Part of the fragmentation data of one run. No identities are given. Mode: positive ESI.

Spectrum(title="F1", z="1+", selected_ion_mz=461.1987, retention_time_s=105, mz=np.array([88.0210, 102.0542, 120.0800, 133.0846, 201.0846, 206.0296, 223.0562, 223.1066, 239.1485, 260.1556, 443.1092, 443.1558, 461.2032]), i=np.array([30, 2, 4, 2, 1, 100, 83, 5, 2, 1, 1, 1, 4]))

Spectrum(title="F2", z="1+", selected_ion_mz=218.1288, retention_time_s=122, mz=np.array([56.0490, 58.0648, 70.0646, 97.0754, 99.0910, 118.0647, 125.0703, 146.0594, 159.0910, 161.0701, 162.0656, 172.0413, 177.1014, 187.0859, 190.0608, 200.0340, 203.1051, 218.1310]), i=np.array([65, 2, 3, 40, 18, 3, 22, 5, 24, 3, 8, 3, 5, 29, 9, 6, 3, 100]))

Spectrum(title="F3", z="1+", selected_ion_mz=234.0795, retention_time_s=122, mz=np.array([84.0442, 88.0751, 102.0543, 106.0854, 112.0389, 113.0589, 128.0518, 144.0649, 160.0416, 173.1165, 174.0576, 188.0724, 198.0909, 206.0780, 206.1144, 216.0282, 216.0640, 216.0976]), i=np.array([5, 23, 31, 4, 4, 6, 5, 58, 4, 16, 100, 21, 6, 5, 4, 4, 10, 7]))

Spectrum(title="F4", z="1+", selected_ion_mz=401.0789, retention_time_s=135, mz=np.array([233.0687, 251.0791, 277.0947, 321.1207, 322.1240, 401.0772]), i=np.array([2, 1, 7, 94, 11, 100]))

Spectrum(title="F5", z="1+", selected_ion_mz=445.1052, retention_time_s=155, mz=np.array([233.0691, 277.0950, 321.1212, 365.1473, 366.1507, 445.1038]), i=np.array([1, 2, 3, 63, 9, 100]))

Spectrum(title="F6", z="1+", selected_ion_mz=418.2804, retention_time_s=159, mz=np.array([119.0844, 136.1112, 372.1604, 400.1411]), i=np.array([73, 100, 85, 77]))

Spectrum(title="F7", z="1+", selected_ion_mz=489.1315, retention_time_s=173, mz=np.array([233.0690, 251.0795, 259.0843, 277.0951, 303.1104, 321.1210, 365.1472, 409.1732, 410.1766, 489.1295]), i=np.array([1, 1, 1, 2, 1, 1, 2, 36, 6, 100]))

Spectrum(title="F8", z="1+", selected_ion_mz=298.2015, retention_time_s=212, mz=np.array([72.0804, 74.0596, 89.0592, 98.0959, 115.0749, 116.0782, 116.1065, 117.1098, 151.0750, 175.0749, 183.1125, 189.0907, 206.1170, 221.1166, 224.1275, 248.1639, 280.1898, 298.2019]), i=np.array([3, 6, 1, 5, 6, 1, 25, 1, 2, 2, 1, 2, 1, 3, 4, 2, 1, 100]))

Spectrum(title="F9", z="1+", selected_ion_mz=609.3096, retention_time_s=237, mz=np.array([609.3064, 609.3925]), i=np.array([100, 3]))

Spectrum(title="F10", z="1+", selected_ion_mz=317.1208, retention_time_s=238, mz=np.array([317.1207, 317.1547]), i=np.array([100, 12]))

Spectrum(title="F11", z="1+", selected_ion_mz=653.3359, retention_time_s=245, mz=np.array([653.3326]), i=np.array([100]))

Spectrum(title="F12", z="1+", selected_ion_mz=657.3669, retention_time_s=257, mz=np.array([657.3645]), i=np.array([100]))

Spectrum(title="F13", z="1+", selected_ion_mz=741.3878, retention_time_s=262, mz=np.array([741.3833]), i=np.array([100]))

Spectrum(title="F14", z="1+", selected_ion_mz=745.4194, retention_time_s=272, mz=np.array([745.4155]), i=np.array([100]))

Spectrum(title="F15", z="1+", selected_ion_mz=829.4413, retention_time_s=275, mz=np.array([254.1493, 492.7156, 723.6043, 829.4368]), i=np.array([1, 1, 1, 100]))

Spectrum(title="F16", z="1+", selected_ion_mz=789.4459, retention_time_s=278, mz=np.array([789.4416, 789.5656, 789.6229]), i=np.array([100, 3, 3]))

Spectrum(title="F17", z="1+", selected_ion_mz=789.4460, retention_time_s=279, mz=np.array([789.4415, 789.5644, 789.6224]), i=np.array([100, 4, 3]))

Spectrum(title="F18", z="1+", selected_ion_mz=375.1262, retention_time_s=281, mz=np.array([374.1602, 374.1946, 374.2343, 375.1255, 375.1625, 375.1967]), i=np.array([1, 4, 3, 96, 100, 17]))

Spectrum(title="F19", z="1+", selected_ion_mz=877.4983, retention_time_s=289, mz=np.array([877.4943, 877.7066]), i=np.array([100, 3]))

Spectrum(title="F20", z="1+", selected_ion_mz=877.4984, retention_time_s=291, mz=np.array([877.4933, 877.7055]), i=np.array([100, 3]))

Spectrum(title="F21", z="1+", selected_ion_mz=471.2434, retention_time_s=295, mz=np.array([84.0800, 101.0589, 117.0535, 129.1013, 130.0846, 131.0473, 149.1067, 219.8563, 229.1274, 303.9149, 384.1653, 453.1587, 453.2104]), i=np.array([67, 48, 56, 36, 57, 34, 79, 33, 100, 37, 70, 65, 82]))

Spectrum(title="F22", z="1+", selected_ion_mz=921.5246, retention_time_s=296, mz=np.array([182.1855, 921.5205]), i=np.array([1, 100]))

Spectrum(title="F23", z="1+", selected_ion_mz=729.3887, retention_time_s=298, mz=np.array([729.3851, 729.5456]), i=np.array([100, 3]))

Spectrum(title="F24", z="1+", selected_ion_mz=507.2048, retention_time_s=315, mz=np.array([507.2021, 507.2722]), i=np.array([100, 15]))

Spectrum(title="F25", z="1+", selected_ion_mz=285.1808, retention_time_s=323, mz=np.array([283.0520]), i=np.array([100]))

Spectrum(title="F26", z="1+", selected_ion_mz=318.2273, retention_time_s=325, mz=np.array([99.0434, 135.0434, 159.0645, 186.1476, 229.1425, 246.1683, 258.1100, 258.1332, 259.1535, 318.2282]), i=np.array([18, 2, 4, 1, 100, 2, 1, 1, 2, 53]))

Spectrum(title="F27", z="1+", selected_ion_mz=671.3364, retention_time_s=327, mz=np.array([670.3288, 671.3311, 671.5379]), i=np.array([100, 64, 1]))

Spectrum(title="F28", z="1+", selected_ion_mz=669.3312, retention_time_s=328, mz=np.array([669.3091, 669.3940, 669.5397]), i=np.array([100, 66, 4]))

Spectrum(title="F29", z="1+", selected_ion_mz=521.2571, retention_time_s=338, mz=np.array([521.1808, 521.2530]), i=np.array([18, 100]))

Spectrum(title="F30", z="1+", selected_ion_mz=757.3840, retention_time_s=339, mz=np.array([757.3751]), i=np.array([100]))

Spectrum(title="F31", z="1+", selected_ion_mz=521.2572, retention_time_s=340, mz=np.array([520.1689, 521.1837, 521.2536]), i=np.array([4, 100, 22]))

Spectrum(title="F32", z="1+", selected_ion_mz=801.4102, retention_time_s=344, mz=np.array([801.4016]), i=np.array([100]))

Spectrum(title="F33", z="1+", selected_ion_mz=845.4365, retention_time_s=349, mz=np.array([845.4265]), i=np.array([100]))

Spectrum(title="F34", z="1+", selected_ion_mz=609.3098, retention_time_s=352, mz=np.array([608.2214, 609.2331, 609.3068]), i=np.array([6, 11, 100]))

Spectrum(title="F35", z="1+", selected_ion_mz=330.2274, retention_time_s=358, mz=np.array([85.0278, 99.0439, 101.0592, 109.1006, 112.0749, 115.0748, 127.1111, 130.0852, 140.0701, 144.1019, 145.0497, 238.1800, 248.1633, 266.1740, 271.1533, 298.2010, 312.2179, 330.2290]), i=np.array([2, 1, 1, 12, 3, 18, 13, 2, 8, 1, 1, 1, 1, 20, 4, 4, 2, 100]))

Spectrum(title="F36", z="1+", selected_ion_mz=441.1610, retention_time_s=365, mz=np.array([242.1281, 257.1276, 312.1955, 316.1647, 382.2090, 423.2455, 431.9987]), i=np.array([23, 17, 15, 100, 17, 13, 26]))

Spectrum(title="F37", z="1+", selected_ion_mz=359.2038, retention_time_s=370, mz=np.array([358.0621, 358.1108, 359.0872, 359.1653, 359.2016]), i=np.array([21, 8, 96, 28, 100]))

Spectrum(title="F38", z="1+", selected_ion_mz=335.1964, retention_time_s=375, mz=np.array([99.0099, 99.8854, 101.0587, 101.8540, 115.0742, 119.9750, 137.8470, 182.1171, 207.0485, 208.0326, 246.2925, 296.0062, 304.1883, 308.1360, 317.1289, 335.1971]), i=np.array([7, 8, 19, 8, 17, 7, 7, 29, 9, 7, 8, 7, 25, 9, 8, 100]))

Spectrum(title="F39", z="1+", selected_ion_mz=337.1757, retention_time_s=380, mz=np.array([335.0109]), i=np.array([100]))

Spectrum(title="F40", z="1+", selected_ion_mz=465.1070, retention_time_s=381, mz=np.array([71.9958, 83.9784, 84.0805, 113.0596, 115.0754, 125.9818, 155.0728, 156.0755, 180.1812, 197.1968, 286.0801, 305.1417, 336.2158, 341.1730, 433.2352, 447.2469]), i=np.array([38, 43, 78, 43, 74, 41, 64, 94, 39, 44, 44, 41, 66, 65, 46, 100]))

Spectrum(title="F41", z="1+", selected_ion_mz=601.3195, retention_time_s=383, mz=np.array([601.3172]), i=np.array([100]))

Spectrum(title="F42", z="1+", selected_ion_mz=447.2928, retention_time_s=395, mz=np.array([446.2816, 447.2910]), i=np.array([11, 100]))

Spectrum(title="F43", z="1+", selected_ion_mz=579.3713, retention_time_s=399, mz=np.array([578.3570, 579.3704]), i=np.array([22, 100]))

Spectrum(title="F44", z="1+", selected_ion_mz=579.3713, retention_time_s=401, mz=np.array([578.3583, 579.3708]), i=np.array([16, 100]))

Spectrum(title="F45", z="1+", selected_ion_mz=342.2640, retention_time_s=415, mz=np.array([58.0647, 70.0648, 84.0799, 99.0434, 123.1163, 125.0951, 140.1428, 203.1266, 227.1265, 268.1889, 292.2260, 306.2418, 324.2524, 342.2646]), i=np.array([9, 4, 2, 7, 13, 2, 9, 2, 1, 3, 2, 2, 6, 100]))

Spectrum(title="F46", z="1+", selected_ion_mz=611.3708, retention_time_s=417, mz=np.array([359.1952, 360.1982, 361.2009, 484.2783, 485.2816, 486.2844, 611.3693]), i=np.array([9, 18, 18, 9, 44, 100, 34]))

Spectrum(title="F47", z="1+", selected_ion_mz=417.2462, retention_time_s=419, mz=np.array([417.2087, 417.2502]), i=np.array([29, 100]))

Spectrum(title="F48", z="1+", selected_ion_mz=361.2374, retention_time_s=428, mz=np.array([97.0641, 109.0641, 121.0636, 123.0797, 173.1318, 229.1568, 247.1676, 251.1782, 267.1733, 269.1888, 279.2084, 297.2198, 307.2035, 315.1939, 315.2295, 325.2147, 343.2253, 361.2413]), i=np.array([20, 14, 3, 5, 9, 4, 8, 10, 10, 67, 6, 40, 10, 4, 14, 45, 100, 70]))

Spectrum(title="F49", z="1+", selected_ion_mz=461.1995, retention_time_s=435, mz=np.array([460.2548, 461.1944, 461.2643]), i=np.array([6, 100, 19]))

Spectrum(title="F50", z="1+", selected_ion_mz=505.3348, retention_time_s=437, mz=np.array([504.3256, 505.2331, 505.3329]), i=np.array([8, 13, 100]))

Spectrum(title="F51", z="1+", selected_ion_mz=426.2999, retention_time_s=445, mz=np.array([90.0544, 115.0746, 172.0955, 199.1470, 209.1325, 211.1470, 213.1631, 227.1423, 227.1779, 241.1941, 284.1518, 295.2408, 301.1895, 309.2568, 319.2405, 337.2510, 408.2795, 426.3026]), i=np.array([22, 4, 12, 3, 5, 3, 8, 6, 10, 5, 3, 7, 3, 4, 27, 78, 3, 100]))

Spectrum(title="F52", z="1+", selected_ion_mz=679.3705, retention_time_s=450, mz=np.array([357.1797, 371.1951, 372.2029, 496.2810, 497.2859, 554.2841]), i=np.array([2, 40, 100, 2, 9, 10]))

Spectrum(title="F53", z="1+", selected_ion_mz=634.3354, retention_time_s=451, mz=np.array([180.1016, 305.1843, 386.2060, 387.2137, 509.2762, 510.2828]), i=np.array([12, 5, 100, 56, 14, 15]))

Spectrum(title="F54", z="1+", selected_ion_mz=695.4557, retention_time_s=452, mz=np.array([695.4527, 695.6022]), i=np.array([100, 3]))

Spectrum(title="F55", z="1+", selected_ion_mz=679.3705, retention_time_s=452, mz=np.array([285.1590, 357.1794, 371.1950, 372.2028, 496.2770, 497.2863, 554.2840]), i=np.array([1, 2, 40, 100, 1, 11, 10]))

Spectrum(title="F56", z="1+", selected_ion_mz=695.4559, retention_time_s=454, mz=np.array([695.4522]), i=np.array([100]))

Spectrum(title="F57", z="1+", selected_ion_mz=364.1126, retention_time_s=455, mz=np.array([55.9187, 57.0679, 115.0747, 195.0519, 238.1008, 332.2213, 341.0286]), i=np.array([16, 17, 80, 22, 19, 100, 27]))

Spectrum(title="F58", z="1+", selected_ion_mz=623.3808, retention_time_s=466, mz=np.array([59.0707, 65.0010, 125.8763, 133.1109, 149.9944, 165.8150, 198.1788, 203.8772, 311.2003, 332.3176, 373.2098, 374.2137, 424.7777, 431.2119, 498.2943, 499.2971, 554.2898]), i=np.array([7, 6, 6, 7, 6, 6, 8, 6, 7, 7, 22, 20, 6, 7, 43, 100, 7]))

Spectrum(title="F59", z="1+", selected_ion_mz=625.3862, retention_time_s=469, mz=np.array([240.2345, 318.1877, 373.2108, 374.2142, 375.2168, 498.2944, 499.2976, 500.3004, 625.3844]), i=np.array([1, 1, 8, 20, 18, 8, 44, 100, 30]))

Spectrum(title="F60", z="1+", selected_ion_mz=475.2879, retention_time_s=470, mz=np.array([474.2832, 474.3692, 475.2349, 475.2845]), i=np.array([4, 3, 100, 54]))

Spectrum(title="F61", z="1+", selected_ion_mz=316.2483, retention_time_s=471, mz=np.array([99.0434, 158.1167, 228.1951, 242.2111, 257.1736, 298.2717]), i=np.array([100, 2, 2, 3, 25, 1]))

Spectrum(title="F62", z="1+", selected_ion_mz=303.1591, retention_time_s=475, mz=np.array([219.0650, 225.1280, 229.1346, 233.1294, 257.1284, 257.1541, 257.2288, 261.1229, 271.1439, 271.1710, 275.1385, 279.0216, 284.0263, 285.1234, 285.1478, 291.0180, 292.0308, 303.1606]), i=np.array([1, 1, 4, 1, 3, 2, 1, 21, 2, 2, 21, 1, 1, 1, 32, 1, 1, 100]))

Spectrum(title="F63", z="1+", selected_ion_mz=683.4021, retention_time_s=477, mz=np.array([289.1530, 291.1692, 303.1673, 315.1699, 335.1602, 355.1618, 370.1871, 371.1956, 401.2064, 421.2337, 462.2350, 473.2887, 494.2633, 495.2710, 526.2892, 546.3180, 587.3181, 619.3461]), i=np.array([3, 4, 3, 15, 4, 6, 4, 5, 13, 10, 7, 7, 97, 28, 100, 32, 3, 33]))

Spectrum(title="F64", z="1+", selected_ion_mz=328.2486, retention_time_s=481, mz=np.array([99.0436, 328.2527]), i=np.array([8, 100]))

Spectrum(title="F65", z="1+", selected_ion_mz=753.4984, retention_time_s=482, mz=np.array([753.4939]), i=np.array([100]))

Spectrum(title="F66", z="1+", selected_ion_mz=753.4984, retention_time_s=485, mz=np.array([191.1379, 753.4941]), i=np.array([1, 100]))

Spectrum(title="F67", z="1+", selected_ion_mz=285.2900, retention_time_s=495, mz=np.array([283.0540]), i=np.array([100]))

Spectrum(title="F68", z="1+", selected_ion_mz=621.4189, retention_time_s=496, mz=np.array([498.2951, 621.4164]), i=np.array([1, 100]))

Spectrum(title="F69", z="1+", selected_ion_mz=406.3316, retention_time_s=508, mz=np.array([212.2367]), i=np.array([100]))

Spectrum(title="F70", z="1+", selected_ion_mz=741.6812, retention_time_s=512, mz=np.array([213.2244, 214.2520, 215.2555, 216.2587, 373.1740, 428.3115, 429.3145, 446.3206, 447.3256, 649.2700]), i=np.array([1, 100, 46, 9, 13, 15, 22, 3, 4, 1]))

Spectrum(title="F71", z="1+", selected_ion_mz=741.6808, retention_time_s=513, mz=np.array([214.2521, 215.2555, 216.2583, 373.1744, 428.3113, 429.3146]), i=np.array([100, 47, 9, 17, 3, 6]))

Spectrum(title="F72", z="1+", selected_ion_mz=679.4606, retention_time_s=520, mz=np.array([679.4580, 679.5566, 679.6013]), i=np.array([100, 3, 3]))

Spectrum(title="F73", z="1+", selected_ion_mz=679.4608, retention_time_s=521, mz=np.array([679.4574, 679.5577, 679.6007]), i=np.array([100, 3, 3]))

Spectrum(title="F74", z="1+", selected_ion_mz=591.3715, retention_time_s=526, mz=np.array([591.3702]), i=np.array([100]))

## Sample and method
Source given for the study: environmental samples
Acquired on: LTQ Orbitrap Elite
Study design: Coastal water and aerosol were sampled near a polluted river mouth and a reference pier to test whether coastal water pollution transfers to the air in sea spray aerosol. Non-targeted LC-MS/MS profiled dissolved organic matter in water and aerosol extracts from several sites.
Sample: latitude and longitude as deposited: 32.55 N, 117.08 W; material: seawater or river water; method: LC-MS/MS positive mode, LTQ Orbitrap Elite; site: Tijuana River; setting: river water (Tijuana River); extract: PPL solid-phase extraction
Dataset: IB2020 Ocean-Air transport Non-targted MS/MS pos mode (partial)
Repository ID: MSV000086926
